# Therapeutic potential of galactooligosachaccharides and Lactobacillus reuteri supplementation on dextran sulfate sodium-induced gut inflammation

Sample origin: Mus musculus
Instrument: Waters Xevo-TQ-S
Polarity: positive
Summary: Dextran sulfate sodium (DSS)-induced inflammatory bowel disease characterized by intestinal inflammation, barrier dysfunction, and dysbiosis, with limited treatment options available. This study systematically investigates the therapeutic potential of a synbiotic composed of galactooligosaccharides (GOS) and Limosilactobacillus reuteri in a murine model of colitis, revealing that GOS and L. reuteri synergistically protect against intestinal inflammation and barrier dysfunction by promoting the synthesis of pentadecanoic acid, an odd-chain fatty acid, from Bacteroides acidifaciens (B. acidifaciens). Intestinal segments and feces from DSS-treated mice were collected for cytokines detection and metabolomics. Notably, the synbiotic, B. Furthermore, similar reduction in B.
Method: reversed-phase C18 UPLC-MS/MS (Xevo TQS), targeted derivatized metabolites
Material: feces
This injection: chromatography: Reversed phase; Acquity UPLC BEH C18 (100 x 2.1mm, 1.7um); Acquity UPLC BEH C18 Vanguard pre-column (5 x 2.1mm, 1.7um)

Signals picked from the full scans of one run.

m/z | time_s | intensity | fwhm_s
132.000 | 425 | 2.1e4 | 2
295.200 | 426 | 4.1e4 | 2
459.200 | 426 | 1.5e4 | 3
286.000 | 426 | 5.6e3 | 2
423.300 | 428 | 5.2e3 | 2
323.000 | 431 | 1.3e4 | 2
295.200 | 431 | 5.5e4 | 2
426.300 | 432 | 6.4e3 | 2
423.300 | 434 | 8.1e3 | 2
426.300 | 435 | 1.1e4 | 1
323.000 | 438 | 2.0e4 | 3
459.200 | 439 | 8.1e3 | 1
132.000 | 440 | 1.1e4 | 2
459.200 | 441 | 7.2e3 | 4
323.000 | 445 | 1.2e4 | 2
423.300 | 445 | 4.8e3 | 2
459.200 | 446 | 8.6e3 | 1
426.300 | 446 | 5.8e3 | 1
295.200 | 447 | 4.4e6 | 4
423.300 | 448 | 1.2e4 | 2
426.300 | 448 | 1.2e4 | 1
323.000 | 449 | 2.1e4 | 1
459.200 | 449 | 9.4e3 | 2
286.000 | 451 | 3.0e7 | 4
132.000 | 451 | 1.1e5 | 3
426.300 | 452 | 2.6e3 | 1
426.300 | 453 | 1.2e4 | 2
459.200 | 455 | 2.8e4 | 1
426.300 | 456 | 2.2e4 | 2
423.300 | 457 | 7.2e3 | 4
323.000 | 460 | 1.1e4 | 1
132.000 | 460 | 2.2e4 | 1
459.200 | 462 | 7.5e6 | 3
323.000 | 463 | 1.5e4 | 3
295.200 | 465 | 7.3e3 | 2
423.300 | 466 | 5.6e3 | 2
323.000 | 468 | 2.8e3 | 2
132.000 | 469 | 9.1e5 | 4
295.200 | 470 | 1.1e4 | 1
426.300 | 471 | 1.1e7 | 3
